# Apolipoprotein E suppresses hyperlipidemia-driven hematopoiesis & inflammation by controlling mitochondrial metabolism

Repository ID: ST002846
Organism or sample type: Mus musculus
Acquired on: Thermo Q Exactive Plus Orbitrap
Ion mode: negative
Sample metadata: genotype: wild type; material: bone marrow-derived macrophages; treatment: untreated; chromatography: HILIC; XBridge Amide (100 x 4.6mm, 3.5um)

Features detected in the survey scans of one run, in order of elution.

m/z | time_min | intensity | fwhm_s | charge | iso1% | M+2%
298.9226 | 12.59 | 9.6e4 | 15 | - | - | -
96.9550 | 12.59 | 9.5e4 | 9 | - | - | -
260.9665 | 12.59 | 9.3e4 | 12 | - | - | -
135.9455 | 12.59 | 8.4e4 | 19 | - | - | -
99.0087 | 12.59 | 4.4e4 | 16 | - | - | -
330.8927 | 12.62 | 7.2e5 | 7 | - | - | -
238.8918 | 12.62 | 6.2e5 | 10 | - | - | -
175.9372 | 12.62 | 5.9e5 | 7 | - | - | -
97.9594 | 12.62 | 5.3e5 | 10 | - | - | -
98.9643 | 12.62 | 5.0e5 | 10 | - | - | -
254.9115 | 12.62 | 4.8e5 | 7 | - | - | -
253.9145 | 12.62 | 4.5e5 | 7 | - | - | -
196.9314 | 12.62 | 4.3e5 | 7 | - | - | -
96.9634 | 12.62 | 4.0e5 | 9 | - | - | -
232.8836 | 12.62 | 4.0e5 | 7 | - | - | -
196.8857 | 12.62 | 3.7e5 | 7 | - | - | -
195.9272 | 12.62 | 3.6e5 | 7 | - | - | -
348.9034 | 12.62 | 3.4e5 | 7 | - | - | -
154.9190 | 12.62 | 2.8e5 | 12 | - | - | -
96.9628 | 12.62 | 2.4e5 | 9 | - | - | -
96.9956 | 12.62 | 2.0e5 | 10 | - | - | -
294.9622 | 12.62 | 1.8e5 | 7 | - | - | -
218.9055 | 12.62 | 1.6e5 | 7 | - | - | -
176.9418 | 12.62 | 1.4e5 | 7 | - | - | -
331.8919 | 12.62 | 1.4e5 | 7 | - | - | -
285.0109 | 12.62 | 1.3e5 | 7 | - | - | -
332.8891 | 12.62 | 1.3e5 | 7 | - | - | -
254.8656 | 12.62 | 1.3e5 | 10 | - | - | -
96.9334 | 12.62 | 1.2e5 | 9 | - | - | -
304.0314 | 12.62 | 1.1e5 | 7 | - | - | -
276.8478 | 12.62 | 1.0e5 | 10 | - | - | -
156.9160 | 12.62 | 9.0e4 | 12 | - | - | -
97.9641 | 12.62 | 8.2e4 | 9 | - | - | -
300.0494 | 12.62 | 7.7e4 | 14 | - | - | -
256.9975 | 12.62 | 7.4e4 | 9 | - | - | -
270.9389 | 12.62 | 7.4e4 | 10 | - | - | -
350.8998 | 12.62 | 7.0e4 | 7 | - | - | -
78.9593 | 12.65 | 9.4e5 | 5 | - | - | -
116.9831 | 12.65 | 3.7e5 | 12 | - | - | -
187.0252 | 12.65 | 3.6e5 | 14 | - | - | -
96.9348 | 12.65 | 1.8e5 | 10 | - | - | -
243.0148 | 12.65 | 1.6e5 | 7 | - | - | -
253.0392 | 12.65 | 1.5e5 | 10 | - | - | -
96.9240 | 12.65 | 1.3e5 | 9 | - | - | -
96.9869 | 12.65 | 1.3e5 | 9 | - | - | -
96.9492 | 12.65 | 1.1e5 | 9 | - | - | -
204.9993 | 12.65 | 4.4e4 | 7 | - | - | -
247.0462 | 12.68 | 7.3e5 | 15 | 1 | 11 | -
307.9965 | 12.68 | 7.0e5 | 8 | - | - | -
233.0305 | 12.68 | 6.0e5 | 14 | - | - | -
288.0061 | 12.68 | 5.0e5 | 8 | - | - | -
329.9784 | 12.68 | 4.4e5 | 8 | - | - | -
269.0339 | 12.68 | 2.5e5 | 9 | - | - | -
351.9606 | 12.68 | 1.5e5 | 8 | - | - | -
187.0617 | 12.68 | 1.4e5 | 17 | - | - | -
273.0620 | 12.68 | 1.3e5 | 12 | - | - | -
168.0433 | 12.68 | 1.2e5 | 17 | - | - | -
220.0546 | 12.68 | 9.5e4 | 14 | - | - | -
209.0304 | 12.68 | 8.7e4 | 9 | - | - | -
289.9857 | 12.68 | 8.6e4 | 7 | - | - | -
219.0149 | 12.68 | 5.2e4 | 9 | - | - | -
231.0512 | 12.71 | 7.6e5 | 15 | 1 | 9 | -
129.0196 | 12.71 | 7.1e5 | 8 | - | - | -
120.9810 | 12.71 | 5.4e5 | 8 | - | - | -
115.0038 | 12.71 | 4.9e5 | 20 | - | - | -
173.0095 | 12.71 | 4.2e5 | 8 | - | - | -
189.0516 | 12.71 | 3.5e5 | 7 | - | - | -
225.0080 | 12.71 | 3.2e5 | 8 | - | - | -
231.0149 | 12.71 | 2.2e5 | 7 | - | - | -
174.9614 | 12.71 | 2.0e5 | 8 | - | - | -
277.0568 | 12.71 | 2.0e5 | 14 | - | - | -
211.0259 | 12.71 | 1.8e5 | 8 | - | - | -
249.0618 | 12.71 | 1.8e5 | 14 | - | - | -
245.0670 | 12.71 | 1.6e5 | 8 | - | - | -
145.0146 | 12.71 | 1.4e5 | 19 | - | - | -
275.0775 | 12.71 | 1.3e5 | 19 | - | - | -
139.0403 | 12.71 | 1.1e5 | 8 | - | - | -
345.9527 | 12.71 | 1.1e5 | 8 | - | - | -
263.0774 | 12.71 | 9.8e4 | 8 | - | - | -
279.0152 | 12.71 | 9.8e4 | 7 | - | - | -
111.0089 | 12.71 | 9.5e4 | 14 | - | - | -
306.0769 | 12.71 | 9.2e4 | 20 | - | - | -
367.9348 | 12.71 | 9.0e4 | 7 | - | - | -
141.0352 | 12.71 | 9.0e4 | 19 | - | - | -
219.0876 | 12.71 | 7.0e4 | 29 | - | - | -
283.1191 | 12.71 | 4.3e4 | 115 | - | - | -
192.0183 | 12.73 | 1.1e6 | 8 | - | - | -
145.0509 | 12.73 | 7.9e5 | 10 | 1 | 8 | -
421.0652 | 12.73 | 6.3e5 | 7 | - | - | -
171.0304 | 12.73 | 6.1e5 | 8 | - | - | -
233.0669 | 12.73 | 6.0e5 | 8 | 1 | 16 | -
247.9847 | 12.73 | 4.7e5 | 10 | - | - | -
314.0140 | 12.73 | 4.4e5 | 10 | - | - | -
443.0471 | 12.73 | 3.6e5 | 7 | - | - | -
175.2665 | 12.73 | 3.6e5 | 8 | - | - | -
127.0403 | 12.73 | 3.5e5 | 8 | - | - | -
445.0538 | 12.73 | 3.4e5 | 8 | - | - | -
113.0246 | 12.73 | 2.0e5 | 8 | - | - | -
329.9882 | 12.73 | 1.9e5 | 8 | - | - | -
242.9782 | 12.73 | 1.9e5 | 8 | - | - | -
191.0563 | 12.73 | 1.8e5 | 22 | - | - | -
343.9731 | 12.73 | 9.9e4 | 7 | - | - | -
327.9991 | 12.73 | 9.3e4 | 8 | - | - | -
267.9873 | 12.73 | 7.5e4 | 7 | - | - | -
227.0046 | 12.73 | 7.4e4 | 13 | - | - | -
154.9287 | 12.73 | 7.2e4 | 19 | - | - | -
308.0059 | 12.73 | 5.5e4 | 8 | - | - | -
119.0308 | 12.76 | 8.5e4 | 53 | - | - | -
396.0174 | 12.76 | 7.1e4 | 8 | - | - | -
148.0337 | 12.76 | 5.2e4 | 8 | - | - | -
132.9546 | 12.79 | 1.8e5 | 10 | - | - | -
133.0525 | 12.79 | 1.6e5 | 309 | - | - | -
140.9987 | 12.79 | 9.2e4 | 29 | - | - | -
209.0095 | 12.82 | 3.8e5 | 15 | 1 | 9 | -
236.0307 | 12.82 | 1.0e5 | 15 | - | - | -
565.0499 | 12.84 | 6.8e5 | 12 | 1 | 18 | 6
140.9718 | 12.84 | 1.5e5 | 22 | - | - | -
587.0314 | 12.84 | 1.5e5 | 12 | - | - | -
60.0197 | 12.84 | 6.0e4 | 10 | - | - | -
373.1024 | 12.84 | 4.3e4 | 9 | - | - | -
134.9503 | 12.87 | 1.4e5 | 26 | - | - | -
313.0525 | 12.87 | 5.6e4 | 22 | - | - | -
310.9569 | 12.87 | 5.3e4 | 17 | - | - | -
198.9757 | 12.87 | 4.6e4 | 61 | - | - | -
278.0103 | 12.87 | 4.1e4 | 70 | - | - | -
132.9533 | 12.90 | 3.0e5 | 19 | - | - | -
92.9281 | 12.90 | 1.9e5 | 21 | - | - | -
94.9252 | 12.90 | 1.4e5 | 22 | - | - | -
289.0681 | 12.90 | 1.3e5 | 9 | - | - | -
119.9471 | 12.90 | 1.0e5 | 19 | - | - | -
329.0307 | 12.90 | 8.4e4 | 10 | - | - | -
241.9947 | 12.90 | 7.4e4 | 12 | - | - | -
124.9995 | 12.90 | 6.5e4 | 85 | - | - | -
254.9755 | 12.90 | 4.0e4 | 19 | - | - | -
322.0452 | 12.93 | 2.1e5 | 12 | - | - | -
125.9003 | 12.93 | 1.8e5 | 39 | - | - | -
293.0288 | 12.93 | 1.5e5 | 19 | - | - | -
190.9706 | 12.93 | 1.1e5 | 39 | - | - | -
141.8014 | 12.93 | 1.1e5 | 10 | - | - | -
140.2399 | 12.93 | 1.0e5 | 10 | - | - | -
135.0203 | 12.93 | 7.4e4 | 24 | - | - | -
295.0260 | 12.93 | 6.2e4 | 39 | - | - | -
387.0270 | 12.93 | 4.5e4 | 19 | - | - | -
140.8421 | 12.96 | 2.2e5 | 20 | - | - | -
171.0277 | 12.96 | 7.2e4 | 84 | - | - | -
176.9495 | 12.96 | 7.0e4 | 22 | - | - | -
141.0017 | 12.96 | 4.7e4 | 20 | - | - | -
141.0801 | 12.99 | 1.9e5 | 29 | - | - | -
239.0168 | 12.99 | 1.4e5 | 20 | - | - | -
121.9442 | 12.99 | 4.7e4 | 44 | - | - | -
236.0237 | 12.99 | 4.5e4 | 7 | - | - | -
141.1934 | 13.02 | 1.4e5 | 10 | - | - | -
251.0200 | 13.02 | 7.1e4 | 10 | - | - | -
118.8995 | 13.02 | 4.9e4 | 41 | - | - | -
104.0354 | 13.05 | 4.0e4 | 104 | - | - | -
225.0043 | 13.07 | 2.9e5 | 10 | - | - | -
158.9111 | 13.07 | 1.8e5 | 36 | - | - | -
154.9957 | 13.07 | 9.3e4 | 56 | - | - | -
160.9078 | 13.07 | 6.7e4 | 20 | - | - | -
108.9020 | 13.07 | 4.3e4 | 15 | - | - | -
316.9826 | 13.07 | 4.2e4 | 15 | - | - | -
161.0094 | 13.10 | 1.1e6 | 12 | 1 | 5 | -
237.9891 | 13.10 | 3.7e5 | 22 | - | - | -
304.0184 | 13.10 | 2.1e5 | 20 | - | - | -
140.1844 | 13.10 | 1.5e5 | 15 | - | - | -
139.8390 | 13.10 | 1.2e5 | 15 | - | - | -
149.0093 | 13.10 | 9.5e4 | 19 | - | - | -
233.0305 | 13.10 | 8.8e4 | 10 | - | - | -
139.9670 | 13.10 | 8.0e4 | 24 | - | - | -
140.0561 | 13.10 | 7.1e4 | 14 | - | - | -
362.0516 | 13.10 | 6.0e4 | 14 | - | - | -
235.9999 | 13.10 | 4.5e4 | 9 | - | - | -
191.0200 | 13.13 | 3.6e5 | 10 | - | - | -
142.0165 | 13.13 | 1.9e5 | 19 | - | - | -
140.0195 | 13.13 | 7.9e4 | 14 | - | - | -
629.1390 | 13.13 | 7.5e4 | 10 | - | - | -
139.9684 | 13.13 | 7.1e4 | 20 | - | - | -
140.0579 | 13.13 | 6.5e4 | 15 | - | - | -
87.0455 | 13.13 | 6.2e4 | 12 | - | - | -
217.9894 | 13.16 | 6.0e5 | 15 | - | - | -
281.0313 | 13.16 | 5.5e5 | 14 | - | - | -
303.0133 | 13.16 | 2.6e5 | 14 | - | - | -
175.9888 | 13.16 | 9.4e4 | 17 | - | - | -
187.0252 | 13.16 | 9.1e4 | 8 | - | - | -
242.0255 | 13.16 | 9.0e4 | 15 | - | - | -
318.9875 | 13.16 | 8.5e4 | 14 | - | - | -
145.0146 | 13.16 | 7.5e4 | 15 | - | - | -
99.0087 | 13.16 | 7.1e4 | 20 | - | - | -
400.9909 | 13.16 | 5.7e4 | 10 | - | - | -
259.9709 | 13.16 | 4.6e4 | 22 | - | - | -
165.0407 | 13.16 | 4.2e4 | 39 | - | - | -
426.0231 | 13.19 | 8.7e5 | 22 | 1 | 10 | -
197.9707 | 13.19 | 2.0e5 | 22 | - | - | -
163.0251 | 13.19 | 2.0e5 | 15 | - | - | -
140.2407 | 13.19 | 1.6e5 | 8 | - | - | -
141.7998 | 13.19 | 1.6e5 | 8 | - | - | -
448.0049 | 13.19 | 1.2e5 | 20 | - | - | -
588.0773 | 13.19 | 1.1e5 | 10 | - | - | -
139.2440 | 13.19 | 1.0e5 | 8 | - | - | -
319.9925 | 13.19 | 1.0e5 | 20 | - | - | -
140.7864 | 13.19 | 9.7e4 | 8 | - | - | -
385.0169 | 13.19 | 8.6e4 | 15 | - | - | -
295.9670 | 13.19 | 8.2e4 | 15 | - | - | -
135.0303 | 13.19 | 6.7e4 | 36 | - | - | -
395.0889 | 13.19 | 6.0e4 | 7 | - | - | -
298.0015 | 13.19 | 5.2e4 | 15 | - | - | -
444.0330 | 13.19 | 4.7e4 | 8 | - | - | -
217.0357 | 13.19 | 4.5e4 | 15 | - | - | -
341.9745 | 13.19 | 4.3e4 | 26 | - | - | -
140.0166 | 13.22 | 1.7e5 | 15 | - | - | -
249.0618 | 13.22 | 9.8e4 | 10 | - | - | -
199.9678 | 13.22 | 6.4e4 | 24 | - | - | -
247.0462 | 13.22 | 5.3e4 | 15 | - | - | -
146.0460 | 13.24 | 3.0e5 | 12 | - | - | -
190.0360 | 13.24 | 2.0e5 | 10 | - | - | -
259.0227 | 13.24 | 8.6e4 | 44 | - | - | -
166.9755 | 13.24 | 6.3e4 | 8 | - | - | -
213.9445 | 13.24 | 4.8e4 | 26 | - | - | -
328.0630 | 13.24 | 4.4e4 | 51 | - | - | -
125.9004 | 13.27 | 1.6e5 | 51 | - | - | -
154.9295 | 13.27 | 4.5e4 | 140 | - | - | -
205.0356 | 13.30 | 1.1e6 | 19 | 1 | 7 | -
161.0458 | 13.30 | 8.2e5 | 14 | 1 | 7 | -
143.0349 | 13.30 | 2.5e5 | 15 | - | - | -
225.9995 | 13.30 | 5.1e4 | 12 | - | - | -
103.0037 | 13.33 | 1.4e5 | 60 | - | - | -
140.9719 | 13.33 | 1.2e5 | 51 | - | - | -
184.9859 | 13.33 | 6.8e4 | 17 | - | - | -
99.0452 | 13.33 | 5.0e4 | 15 | - | - | -
275.0886 | 13.33 | 4.9e4 | 10 | - | - | -
261.0382 | 13.33 | 4.7e4 | 17 | - | - | -
139.8409 | 13.33 | 4.1e4 | 12 | - | - | -
154.9955 | 13.36 | 8.6e4 | 19 | - | - | -
215.0331 | 13.36 | 7.6e4 | 67 | - | - | -
182.0099 | 13.36 | 6.0e4 | 10 | - | - | -
140.9563 | 13.41 | 9.0e4 | 15 | - | - | -
176.8437 | 13.41 | 4.4e4 | 96 | - | - | -
155.0105 | 13.41 | 4.2e4 | 62 | - | - | -
196.0132 | 13.44 | 7.6e4 | 9 | - | - | -
140.8440 | 13.47 | 1.6e5 | 17 | - | - | -
60.0199 | 13.47 | 6.2e4 | 12 | - | - | -
319.0442 | 13.47 | 4.3e4 | 21 | - | - | -
338.0670 | 13.50 | 6.7e4 | 9 | - | - | -
141.0367 | 13.50 | 5.8e4 | 128 | - | - | -
141.1913 | 13.53 | 2.4e5 | 14 | - | - | -
261.0731 | 13.53 | 2.2e5 | 12 | - | - | -
235.0461 | 13.53 | 8.5e4 | 17 | - | - | -
122.0248 | 13.53 | 8.5e4 | 10 | - | - | -
210.9921 | 13.53 | 7.7e4 | 10 | - | - | -
154.8004 | 13.53 | 5.4e4 | 41 | - | - | -
302.0652 | 13.58 | 1.8e5 | 15 | - | - | -
130.9575 | 13.61 | 8.6e5 | 72 | - | - | -
116.9287 | 13.61 | 8.2e5 | 48 | - | - | -
274.1411 | 13.61 | 5.8e5 | 12 | 1 | 11 | -
111.0089 | 13.61 | 1.8e5 | 15 | - | - | -
273.0106 | 13.61 | 1.1e5 | 14 | - | - | -
184.0019 | 13.61 | 7.7e4 | 12 | - | - | -
89.0222 | 13.61 | 5.2e4 | 53 | - | - | -
173.0090 | 13.61 | 4.6e4 | 9 | - | - | -
263.0412 | 13.61 | 4.2e4 | 12 | - | - | -
247.0575 | 13.64 | 4.5e5 | 10 | - | - | -
141.0115 | 13.64 | 2.8e5 | 69 | - | - | -
213.0021 | 13.64 | 1.1e5 | 15 | - | - | -
296.1232 | 13.64 | 7.9e4 | 12 | - | - | -
229.0469 | 13.64 | 7.2e4 | 9 | - | - | -
273.0227 | 13.64 | 7.2e4 | 12 | - | - | -
306.9610 | 13.64 | 6.8e4 | 15 | - | - | -
135.0204 | 13.64 | 6.7e4 | 67 | - | - | -
295.0053 | 13.64 | 4.4e4 | 10 | - | - | -
158.9118 | 13.67 | 1.4e5 | 53 | - | - | -
269.0394 | 13.67 | 6.3e4 | 9 | - | - | -
178.8435 | 13.67 | 4.4e4 | 70 | - | - | -
303.0677 | 13.67 | 4.1e4 | 63 | - | - | -
141.0359 | 13.70 | 8.9e4 | 15 | - | - | -
402.9959 | 13.73 | 1.6e5 | 21 | - | - | -
140.8420 | 13.73 | 1.5e5 | 22 | - | - | -
140.9980 | 13.73 | 7.8e4 | 50 | - | - | -
259.0227 | 13.78 | 9.5e4 | 14 | - | - | -
530.1727 | 13.78 | 4.1e4 | 9 | - | - | -
115.0596 | 13.81 | 4.3e4 | 111 | - | - | -
168.0434 | 13.84 | 9.9e5 | 17 | 1 | 5 | -
141.0127 | 13.84 | 2.1e5 | 63 | - | - | -
304.5533 | 13.84 | 1.3e5 | 9 | - | - | -
218.0356 | 13.84 | 1.3e5 | 17 | - | - | -
324.0836 | 13.84 | 1.2e5 | 15 | - | - | -
610.1171 | 13.84 | 6.1e4 | 9 | - | - | -
220.0327 | 13.84 | 4.4e4 | 15 | - | - | -
196.9765 | 13.87 | 3.6e5 | 10 | - | - | -
141.0230 | 13.90 | 2.7e5 | 45 | - | - | -
122.0248 | 13.93 | 6.4e4 | 12 | - | - | -
116.9287 | 13.96 | 7.9e5 | 19 | - | - | -
604.0720 | 13.96 | 6.6e4 | 9 | - | - | -
156.9844 | 13.96 | 5.1e4 | 356 | - | - | -
640.1438 | 13.96 | 5.1e4 | 7 | - | - | -
119.0311 | 13.98 | 8.4e4 | 84 | - | - | -
130.9575 | 14.01 | 8.8e5 | 19 | - | - | -
122.0248 | 14.01 | 6.3e4 | 7 | - | - | -
292.8917 | 14.07 | 5.3e4 | 94 | - | - | -
311.9019 | 14.07 | 4.2e4 | 77 | - | - | -
310.9025 | 14.10 | 1.9e5 | 80 | - | - | -
370.8697 | 14.13 | 8.6e4 | 31 | - | - | -
174.9887 | 14.16 | 4.9e4 | 10 | - | - | -
227.2020 | 14.18 | 4.3e4 | 311 | - | - | -
261.0618 | 14.24 | 1.9e5 | 10 | - | - | -
125.9004 | 14.27 | 1.4e5 | 51 | - | - | -
425.0815 | 14.30 | 1.1e6 | 12 | 1 | 15 | 7
130.9575 | 14.30 | 8.7e5 | 14 | - | - | -
447.0633 | 14.30 | 1.5e5 | 10 | 1 | 16 | -
289.0102 | 14.30 | 1.0e5 | 9 | - | - | -
140.9726 | 14.30 | 8.5e4 | 50 | - | - | -
463.0375 | 14.30 | 8.3e4 | 10 | - | - | -
122.0249 | 14.30 | 7.5e4 | 29 | - | - | -
469.0455 | 14.30 | 4.4e4 | 10 | - | - | -
395.5496 | 14.33 | 1.6e5 | 9 | - | - | -
579.0291 | 14.33 | 9.3e4 | 9 | - | - | -
314.9293 | 14.33 | 4.7e4 | 79 | - | - | -
402.0118 | 14.33 | 4.4e4 | 27 | - | - | -
140.8419 | 14.44 | 1.1e5 | 27 | - | - | -
141.0802 | 14.44 | 9.2e4 | 61 | - | - | -
268.9016 | 14.47 | 2.1e5 | 34 | - | - | -
364.8902 | 14.47 | 1.9e5 | 58 | - | - | -
158.9114 | 14.47 | 1.1e5 | 17 | - | - | -
118.8994 | 14.47 | 4.8e4 | 56 | - | - | -
116.9288 | 14.50 | 8.8e5 | 87 | - | - | -
288.9093 | 14.50 | 6.8e5 | 32 | - | - | -
189.0407 | 14.50 | 2.3e5 | 10 | - | - | -
287.9118 | 14.50 | 2.2e5 | 34 | - | - | -
272.8835 | 14.50 | 1.8e5 | 27 | - | - | -
301.4751 | 14.50 | 1.8e5 | 20 | - | - | -
295.0101 | 14.50 | 1.6e5 | 9 | - | - | -
140.8444 | 14.50 | 1.0e5 | 12 | - | - | -
207.0301 | 14.50 | 9.7e4 | 7 | - | - | -
294.4850 | 14.50 | 9.6e4 | 19 | - | - | -
210.9388 | 14.50 | 8.9e4 | 73 | - | - | -
132.9004 | 14.50 | 7.7e4 | 20 | - | - | -
549.9526 | 14.50 | 6.9e4 | 25 | - | - | -
154.8027 | 14.50 | 4.4e4 | 26 | - | - | -
118.9011 | 14.50 | 4.3e4 | 16 | - | - | -
293.4862 | 14.53 | 5.7e5 | 19 | 2 | 25 | -
527.9710 | 14.53 | 5.2e5 | 22 | 1 | 10 | -
247.0462 | 14.53 | 2.8e5 | 7 | - | - | -
543.9445 | 14.53 | 2.4e5 | 24 | 1 | 14 | -
587.9810 | 14.53 | 2.4e5 | 20 | 1 | 33 | 23
195.9062 | 14.53 | 2.1e5 | 19 | - | - | -
111.0089 | 14.53 | 2.1e5 | 14 | - | - | -
205.0356 | 14.53 | 2.1e5 | 10 | - | - | -
175.0251 | 14.53 | 1.9e5 | 15 | - | - | -
161.0094 | 14.53 | 1.7e5 | 15 | - | - | -
135.8950 | 14.53 | 1.6e5 | 22 | - | - | -
154.9955 | 14.53 | 1.1e5 | 109 | - | - | -
118.9989 | 14.53 | 9.3e4 | 15 | - | - | -
119.0308 | 14.53 | 8.5e4 | 140 | - | - | -
442.0180 | 14.53 | 8.4e4 | 17 | - | - | -
609.9643 | 14.53 | 7.3e4 | 17 | - | - | -
192.9117 | 14.53 | 7.1e4 | 20 | - | - | -
219.0514 | 14.53 | 6.9e4 | 19 | - | - | -
208.9246 | 14.53 | 6.8e4 | 25 | - | - | -
535.9544 | 14.53 | 6.5e4 | 17 | - | - | -
208.9452 | 14.53 | 6.1e4 | 22 | - | - | -
565.9283 | 14.53 | 5.9e4 | 24 | - | - | -
208.9267 | 14.53 | 5.7e4 | 20 | - | - | -
278.0110 | 14.53 | 5.5e4 | 46 | - | - | -
207.0149 | 14.53 | 5.4e4 | 14 | - | - | -
235.0463 | 14.53 | 5.4e4 | 15 | - | - | -
209.2499 | 14.53 | 5.0e4 | 15 | - | - | -
546.9457 | 14.53 | 4.9e4 | 8 | - | - | -
625.9403 | 14.53 | 4.9e4 | 13 | - | - | -
174.0411 | 14.53 | 4.8e4 | 13 | - | - | -
176.9814 | 14.53 | 4.3e4 | 7 | - | - | -
60.0656 | 14.53 | 4.2e4 | 34 | - | - | -
426.0230 | 14.56 | 7.0e5 | 22 | 1 | 11 | -
78.9594 | 14.56 | 6.5e5 | 24 | - | - | -
252.4909 | 14.56 | 6.3e5 | 19 | - | - | -
263.4756 | 14.56 | 5.8e5 | 19 | 2 | 20 | -
136.8919 | 14.56 | 4.8e5 | 22 | - | - | -
233.0306 | 14.56 | 3.0e5 | 12 | - | - | -
311.4698 | 14.56 | 2.0e5 | 20 | 2 | 27 | -
516.9739 | 14.56 | 1.6e5 | 13 | 2 | 32 | -
350.4586 | 14.56 | 1.0e5 | 17 | 2 | 45 | -
235.9739 | 14.56 | 8.9e4 | 17 | - | - | -
366.8869 | 14.56 | 8.2e4 | 61 | - | - | -
252.9926 | 14.56 | 7.0e4 | 20 | - | - | -
196.9034 | 14.56 | 6.3e4 | 17 | - | - | -
236.9926 | 14.56 | 6.1e4 | 29 | - | - | -
528.4658 | 14.56 | 5.5e4 | 15 | - | - | -
148.0336 | 14.56 | 5.1e4 | 14 | - | - | -
264.4741 | 14.59 | 6.4e4 | 22 | - | - | -
258.1827 | 14.59 | 5.4e4 | 19 | - | - | -
141.0259 | 14.61 | 6.7e4 | 74 | - | - | -
208.9438 | 14.61 | 5.9e4 | 34 | - | - | -
131.0828 | 14.64 | 7.4e5 | 25 | 1 | 6 | -
255.1079 | 14.64 | 1.7e5 | 24 | - | - | -
125.9003 | 14.64 | 1.2e5 | 10 | - | - | -
209.0813 | 14.64 | 7.5e4 | 24 | - | - | -
365.8898 | 14.64 | 4.1e4 | 41 | - | - | -
271.0817 | 14.67 | 6.5e4 | 20 | - | - | -
156.0781 | 14.67 | 4.5e4 | 19 | - | - | -
348.8764 | 14.67 | 4.4e4 | 87 | - | - | -
174.1019 | 14.70 | 6.7e4 | 22 | - | - | -
76.9703 | 14.70 | 6.3e4 | 118 | - | - | -
